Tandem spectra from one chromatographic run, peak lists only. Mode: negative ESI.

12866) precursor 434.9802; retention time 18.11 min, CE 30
211.1809,"41"
211.1628,"100"
211.1406,"35"
65.8879,"23"

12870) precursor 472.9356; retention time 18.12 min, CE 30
448.6892,"9"
298.8021,"9"
210.2682,"100"

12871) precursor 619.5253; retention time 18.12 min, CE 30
616.8211,"33"
573.4745,"49"
551.5407,"48"
521.5259,"35"
428.6799,"28"
350.3240,"28"
349.7416,"28"
337.0799,"29"
150.9879,"100"
61.9872,"37"
59.0127,"55"
54.0667,"25"

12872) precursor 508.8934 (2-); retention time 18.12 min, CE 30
687.7234,"16"
479.4834,"100"
441.3947,"19"
382.0304,"19"
302.6031,"43"
214.5983,"51"
214.5873,"26"
210.7017,"19"
210.6805,"66"
210.6628,"25"
210.6449,"17"
177.9882,"16"
144.3287,"16"
129.0181,"16"

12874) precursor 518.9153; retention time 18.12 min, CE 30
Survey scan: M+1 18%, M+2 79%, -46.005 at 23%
487.5499,"79"
435.9042,"100"
399.8997,"79"
354.4360,"78"
286.0088,"71"
277.3445,"84"
126.8966,"72"
109.9651,"71"
106.8564,"73"
104.0111,"77"
94.0378,"72"

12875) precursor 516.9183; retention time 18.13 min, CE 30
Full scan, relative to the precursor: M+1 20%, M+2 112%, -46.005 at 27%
238.1217,"9"
210.9942,"100"
200.9370,"8"
112.1026,"8"
55.8911,"7"

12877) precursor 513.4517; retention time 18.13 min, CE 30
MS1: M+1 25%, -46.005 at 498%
513.4506,"91"
493.4442,"11"
484.2327,"10"
421.4040,"21"
344.1699,"9"
211.0098,"100"
119.9822,"9"
93.0166,"42"
91.0210,"49"
51.0245,"8"
50.0592,"6"

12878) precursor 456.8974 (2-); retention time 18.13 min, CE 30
348.7774,"30"
302.6014,"61"
219.5546,"36"
214.6015,"62"
214.5907,"77"
211.0305,"36"
211.0117,"76"
210.9918,"100"
139.7090,"37"
116.8078,"30"
93.0166,"55"
91.0208,"37"
67.3438,"29"
67.3418,"34"

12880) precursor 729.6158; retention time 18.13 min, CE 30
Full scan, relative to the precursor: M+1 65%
722.1741,"84"
536.0590,"78"
462.4535,"75"
373.9432,"84"
268.7983,"95"
257.1828,"95"
138.1739,"87"
127.8606,"75"
112.9843,"100"
75.9350,"71"
56.0797,"77"

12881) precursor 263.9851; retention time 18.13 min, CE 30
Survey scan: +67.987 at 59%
195.9967,"4"
152.9784,"3"
128.0092,"100"
61.9873,"3"

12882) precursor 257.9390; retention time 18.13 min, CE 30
257.9389,"100"
210.7786,"14"
210.7665,"3"
171.9556,"3"
168.9557,"1"
145.9407,"3"
128.0092,"24"
121.9781,"1"
117.0189,"1"
95.0763,"1"

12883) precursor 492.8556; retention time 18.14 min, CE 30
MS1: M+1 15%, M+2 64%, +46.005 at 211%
474.9301,"57"
454.4166,"64"
425.3986,"100"
356.7917,"49"
76.1022,"49"

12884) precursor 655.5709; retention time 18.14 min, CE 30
608.5981,"72"
346.0496,"69"
208.1292,"68"
167.8307,"74"
150.0302,"60"
112.9842,"73"
91.0210,"100"
78.9781,"65"
74.9898,"62"
57.9443,"66"
50.0246,"68"

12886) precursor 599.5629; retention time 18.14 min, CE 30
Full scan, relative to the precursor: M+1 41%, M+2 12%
513.3355,"87"
324.1044,"91"
310.3189,"72"
173.1099,"84"
149.1475,"76"
146.0641,"74"
93.9983,"65"
91.0210,"100"

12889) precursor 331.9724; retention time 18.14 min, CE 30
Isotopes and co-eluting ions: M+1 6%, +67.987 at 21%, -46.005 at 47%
326.0598,"8"
323.9233,"9"
291.0254,"7"
217.9794,"37"
195.9844,"16"
171.8718,"9"
131.0913,"9"
128.0092,"100"
112.9842,"9"
112.8807,"7"
96.0423,"8"

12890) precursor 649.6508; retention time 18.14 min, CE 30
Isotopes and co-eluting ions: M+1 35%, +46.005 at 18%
649.6522,"47"
630.3174,"21"
619.6389,"26"
574.0414,"21"
565.5018,"22"
397.8982,"23"
369.1674,"25"
173.0717,"21"
116.0811,"22"
91.0210,"41"
61.9996,"22"
61.9872,"21"
59.0127,"100"

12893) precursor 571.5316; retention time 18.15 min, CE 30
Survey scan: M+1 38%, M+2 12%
368.7966,"77"
297.9726,"74"
251.1799,"80"
193.7823,"78"
165.8273,"81"
117.0107,"73"
91.0209,"100"
85.9389,"83"
84.9921,"73"
71.0951,"81"
58.9155,"67"

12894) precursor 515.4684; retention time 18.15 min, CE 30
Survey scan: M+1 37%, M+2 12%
472.1069,"13"
360.1276,"12"
303.8853,"11"
218.0975,"12"
217.0470,"10"
216.2634,"11"
210.2613,"100"
148.8402,"13"
68.9739,"10"
61.9897,"11"
55.0308,"10"

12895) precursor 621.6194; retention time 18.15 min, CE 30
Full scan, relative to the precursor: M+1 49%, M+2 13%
621.6206,"66"
591.6068,"19"
129.0171,"9"
100.8992,"9"
91.0210,"11"
85.9666,"8"
85.8713,"9"
59.0127,"100"

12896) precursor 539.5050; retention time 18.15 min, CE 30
539.5042,"100"
526.7794,"12"
523.4552,"33"
509.5185,"14"
483.7192,"14"
311.0498,"12"
223.1489,"13"
197.9770,"11"
124.8421,"11"
91.0209,"40"
75.0077,"14"
72.9919,"14"
69.0952,"13"
59.0127,"24"

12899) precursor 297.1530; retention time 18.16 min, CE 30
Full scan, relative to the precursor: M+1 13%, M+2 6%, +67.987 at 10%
297.1529,"100"
281.0158,"3"
264.9839,"1"
240.9736,"1"
232.9232,"1"
228.9662,"1"
207.9339,"1"
160.9752,"1"
159.1807,"1"
149.0086,"1"
97.9321,"1"

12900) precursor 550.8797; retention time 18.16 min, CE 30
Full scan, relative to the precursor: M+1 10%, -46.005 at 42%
521.5295,"43"
507.5136,"20"
237.7475,"18"
213.1177,"100"
152.1475,"13"
135.0623,"16"
59.0127,"97"
56.0716,"15"

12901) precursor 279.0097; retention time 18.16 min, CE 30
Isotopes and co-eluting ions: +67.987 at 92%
243.1095,"5"
232.9242,"8"
215.1143,"4"
157.0739,"2"
150.1507,"2"
138.9910,"2"
128.0092,"100"
96.8950,"2"
93.8762,"2"

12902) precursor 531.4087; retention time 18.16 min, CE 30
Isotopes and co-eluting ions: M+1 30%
505.6840,"100"
424.8018,"92"
383.1524,"85"
330.8007,"81"
310.3730,"99"
309.7307,"97"
116.9871,"77"
78.1051,"80"
64.0948,"81"

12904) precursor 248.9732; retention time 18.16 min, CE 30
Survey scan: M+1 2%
248.9731,"100"
154.9730,"1"
112.9846,"5"

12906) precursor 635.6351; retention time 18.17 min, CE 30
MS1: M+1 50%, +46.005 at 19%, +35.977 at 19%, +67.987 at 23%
635.6384,"100"
600.1736,"32"
329.1150,"20"
273.8463,"22"
267.1785,"24"
217.9130,"20"
132.9878,"17"
91.0208,"35"
67.0129,"21"
61.9872,"60"
59.0127,"72"
50.9307,"19"

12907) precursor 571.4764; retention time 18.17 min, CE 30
553.6732,"77"
537.9131,"70"
528.4075,"73"
307.7050,"80"
260.2258,"62"
159.9938,"72"
150.0322,"65"
133.9008,"69"
101.9963,"70"
91.0212,"100"
64.0725,"66"
51.9398,"62"
51.0645,"66"

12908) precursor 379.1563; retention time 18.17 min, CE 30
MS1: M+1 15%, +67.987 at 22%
311.1686,"100"
175.9576,"5"
174.9555,"65"
168.1888,"6"
122.0890,"5"
100.0505,"5"
60.8888,"5"

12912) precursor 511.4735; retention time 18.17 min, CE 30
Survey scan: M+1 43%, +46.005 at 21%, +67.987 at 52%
511.4728,"100"
495.4251,"29"
383.4274,"9"
361.8468,"12"
303.1250,"9"
233.9774,"8"
225.2276,"9"
210.8145,"69"
210.8017,"48"
120.0196,"9"
98.9774,"9"
91.0211,"33"
85.9397,"9"
67.0919,"9"

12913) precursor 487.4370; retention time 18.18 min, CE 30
274.7415,"68"
181.9796,"68"
174.0304,"66"
141.9555,"71"
116.8980,"60"
61.9872,"100"
60.9213,"59"

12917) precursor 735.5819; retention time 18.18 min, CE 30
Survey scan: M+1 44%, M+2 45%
423.7229,"93"
349.2211,"98"
244.0770,"100"
55.8984,"86"

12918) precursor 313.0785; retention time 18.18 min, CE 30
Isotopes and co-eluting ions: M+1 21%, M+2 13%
300.7173,"5"
280.9167,"8"
216.8652,"5"
211.0946,"5"
211.0292,"9"
211.0183,"61"
126.8329,"5"
91.0210,"100"
74.9896,"10"

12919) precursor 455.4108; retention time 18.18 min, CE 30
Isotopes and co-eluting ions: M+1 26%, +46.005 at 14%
455.4102,"100"
439.3625,"16"
425.4265,"7"
413.8181,"7"
248.0591,"7"
243.0246,"8"
233.2966,"8"
101.0236,"9"
91.0210,"14"
85.0283,"7"
72.9920,"11"
59.0128,"10"

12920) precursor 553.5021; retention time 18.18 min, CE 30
537.4706,"86"
513.7969,"12"
386.3457,"13"
328.6703,"12"
256.7383,"14"
91.0210,"100"
83.0699,"10"

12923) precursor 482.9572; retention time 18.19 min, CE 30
467.3937,"38"
319.3063,"21"
201.0008,"24"
93.0106,"18"
91.0210,"46"
59.0127,"100"

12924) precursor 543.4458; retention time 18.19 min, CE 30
514.1605,"23"
288.3331,"22"
259.7444,"22"
231.8172,"22"
212.7696,"50"
212.7570,"100"
142.9412,"20"
107.1226,"22"
93.0741,"20"
81.0337,"21"
79.0475,"19"

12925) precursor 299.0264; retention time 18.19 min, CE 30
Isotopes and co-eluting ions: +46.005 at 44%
299.0264,"100"
282.9951,"56"
276.7152,"7"
253.2538,"9"
212.9913,"42"
183.9440,"6"
170.0463,"6"
162.9207,"6"
112.9850,"8"
59.0127,"8"

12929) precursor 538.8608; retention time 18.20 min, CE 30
508.5171,"48"
498.6541,"8"
410.8951,"8"
355.0899,"11"
212.1614,"59"
167.0138,"8"
91.0208,"13"
59.0127,"100"
58.0747,"8"
57.0328,"9"

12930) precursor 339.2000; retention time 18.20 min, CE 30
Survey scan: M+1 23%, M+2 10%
339.1999,"100"
206.2194,"2"
197.9377,"2"
134.0906,"2"
78.9338,"2"
66.0474,"2"

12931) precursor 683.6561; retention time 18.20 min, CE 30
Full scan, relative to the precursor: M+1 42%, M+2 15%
431.2467,"75"
382.9638,"78"
332.2397,"69"
204.1184,"77"
200.8137,"80"
112.0805,"72"
104.9691,"76"
71.9507,"76"
61.9871,"100"

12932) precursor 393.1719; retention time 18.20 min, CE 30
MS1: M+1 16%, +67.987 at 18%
325.1844,"100"
313.2310,"8"
256.9102,"15"
118.9128,"8"
89.8805,"6"
59.9298,"6"
50.9814,"6"

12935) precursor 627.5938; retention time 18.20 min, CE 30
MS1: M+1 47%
381.2102,"10"
275.1737,"10"
210.2623,"55"
210.2494,"100"
161.0563,"10"
131.1063,"10"
91.0209,"14"
73.0029,"10"
57.0264,"9"

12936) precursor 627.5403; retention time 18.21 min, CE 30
622.7349,"60"
558.8221,"66"
466.3789,"57"
415.3639,"56"
347.9090,"55"
260.1294,"64"
171.1258,"64"
154.9576,"56"
91.0208,"100"
90.8771,"58"
87.0666,"58"

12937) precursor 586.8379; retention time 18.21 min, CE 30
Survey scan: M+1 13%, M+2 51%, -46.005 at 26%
581.0441,"97"
567.3948,"94"
515.4407,"100"
494.2525,"92"
411.0697,"89"
378.4607,"88"
300.7370,"84"
297.2799,"96"
268.1344,"89"
239.7458,"84"
191.9704,"91"
151.0883,"87"
112.0679,"86"
87.9790,"100"

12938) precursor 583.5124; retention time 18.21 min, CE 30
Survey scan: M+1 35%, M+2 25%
581.1357,"14"
563.5216,"31"
450.8716,"13"
368.2993,"12"
359.6519,"14"
276.7444,"11"
245.0063,"13"
156.1866,"13"
93.0968,"12"
93.0166,"100"
91.0210,"36"
59.0099,"12"
52.9244,"13"

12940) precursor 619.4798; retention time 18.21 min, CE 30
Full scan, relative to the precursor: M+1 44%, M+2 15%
603.9965,"14"
551.5371,"23"
450.0541,"11"
389.7417,"12"
369.7881,"11"
211.1518,"16"
211.1388,"100"
150.9876,"35"
61.9872,"12"
59.0127,"13"
52.8983,"9"

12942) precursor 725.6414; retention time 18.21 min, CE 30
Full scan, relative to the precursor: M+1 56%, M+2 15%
510.3289,"56"
419.2588,"49"
362.8413,"57"
222.9801,"45"
154.9466,"100"
142.8889,"48"
74.0919,"53"
51.0151,"44"

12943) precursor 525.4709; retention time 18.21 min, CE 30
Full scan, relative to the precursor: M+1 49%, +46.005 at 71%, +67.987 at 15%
509.4393,"100"
381.2591,"8"
377.3213,"6"
350.8534,"6"
210.8165,"65"
210.8039,"22"
171.8582,"6"
166.8390,"7"
145.8672,"6"
93.0003,"8"
91.0209,"93"
74.9896,"13"
59.0129,"8"
56.9979,"7"

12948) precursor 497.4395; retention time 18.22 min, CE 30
481.4085,"100"
361.1982,"11"
315.2027,"9"
315.0820,"11"
290.2806,"9"
277.0210,"11"
248.7221,"12"
91.0209,"73"
80.0751,"11"
75.8859,"9"
75.0077,"18"
59.0128,"13"

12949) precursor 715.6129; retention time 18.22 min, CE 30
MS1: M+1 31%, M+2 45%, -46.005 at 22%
699.4606,"16"
536.5193,"14"
508.0121,"13"
498.2712,"14"
425.8596,"13"
415.0706,"16"
392.3253,"13"
353.2682,"13"
335.3975,"15"
241.8287,"14"
212.8294,"100"
100.9324,"14"
96.1177,"13"
78.8727,"13"

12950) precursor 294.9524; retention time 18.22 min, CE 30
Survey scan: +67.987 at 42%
230.9853,"15"
212.8249,"19"
212.8074,"17"
197.7957,"14"
174.9096,"13"
158.9783,"100"
133.0190,"12"
130.9829,"14"
128.0092,"18"
115.9200,"34"
100.9326,"43"

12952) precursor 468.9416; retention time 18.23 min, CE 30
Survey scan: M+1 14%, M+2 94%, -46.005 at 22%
453.3809,"48"
438.4393,"55"
424.4262,"69"
167.2159,"38"
162.8358,"38"
159.9817,"36"
107.9091,"39"
59.0128,"100"
56.0609,"42"

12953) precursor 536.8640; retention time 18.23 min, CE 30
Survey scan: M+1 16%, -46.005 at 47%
507.5144,"46"
504.7618,"9"
381.9873,"7"
270.9480,"9"
237.8619,"7"
188.7711,"7"
59.0127,"100"

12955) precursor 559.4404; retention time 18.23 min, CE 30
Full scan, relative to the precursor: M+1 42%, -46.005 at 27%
501.0115,"20"
478.2607,"19"
346.0309,"19"
213.1148,"100"
150.0508,"18"
146.8538,"18"
84.9417,"18"
59.9377,"19"

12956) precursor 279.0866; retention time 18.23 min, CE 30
243.1095,"6"
232.9251,"5"
215.1147,"4"
213.1122,"4"
213.0927,"3"
128.0092,"100"
60.9908,"2"
55.9345,"2"

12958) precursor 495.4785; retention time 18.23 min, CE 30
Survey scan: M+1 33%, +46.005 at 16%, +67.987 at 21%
495.4786,"100"
466.1146,"4"
465.4666,"33"
451.4537,"21"
449.4735,"8"
395.3908,"4"
293.2144,"4"
274.6932,"4"
223.2640,"3"
196.9786,"4"
114.8433,"3"
87.0441,"6"
59.0127,"57"
55.0530,"4"

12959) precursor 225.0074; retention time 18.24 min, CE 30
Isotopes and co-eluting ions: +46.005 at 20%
225.0073,"100"
210.9334,"36"
208.9760,"20"
127.9923,"3"
124.0147,"3"

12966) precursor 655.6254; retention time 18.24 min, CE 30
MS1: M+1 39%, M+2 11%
405.8960,"100"
168.9822,"86"
138.0893,"94"
91.0209,"99"
51.0764,"76"

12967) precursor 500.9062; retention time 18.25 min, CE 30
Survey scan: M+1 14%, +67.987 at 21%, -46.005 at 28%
490.1327,"9"
483.3836,"10"
425.7785,"10"
409.8333,"10"
368.0029,"11"
320.0408,"11"
210.9415,"100"
210.9294,"13"
172.8953,"9"
159.1153,"9"
139.1423,"10"
96.0760,"9"
93.0165,"14"
70.0611,"10"

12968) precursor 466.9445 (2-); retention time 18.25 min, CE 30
437.4368,"71"
423.4217,"100"
421.4415,"15"
302.6066,"16"
302.5898,"13"
237.5505,"11"
214.5971,"26"
214.5860,"20"
210.9307,"41"
210.9095,"17"
116.4645,"11"
112.2186,"12"
99.9875,"14"
87.0441,"16"

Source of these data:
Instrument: Thermo Q Exactive HF-X Orbitrap
Method: reversed phase C30, polarity switching
Run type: pooled QC
Run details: material: Blood (plasma); sec fraction: QC Pool; sample source: Plasma VLDL Fraction
Dataset: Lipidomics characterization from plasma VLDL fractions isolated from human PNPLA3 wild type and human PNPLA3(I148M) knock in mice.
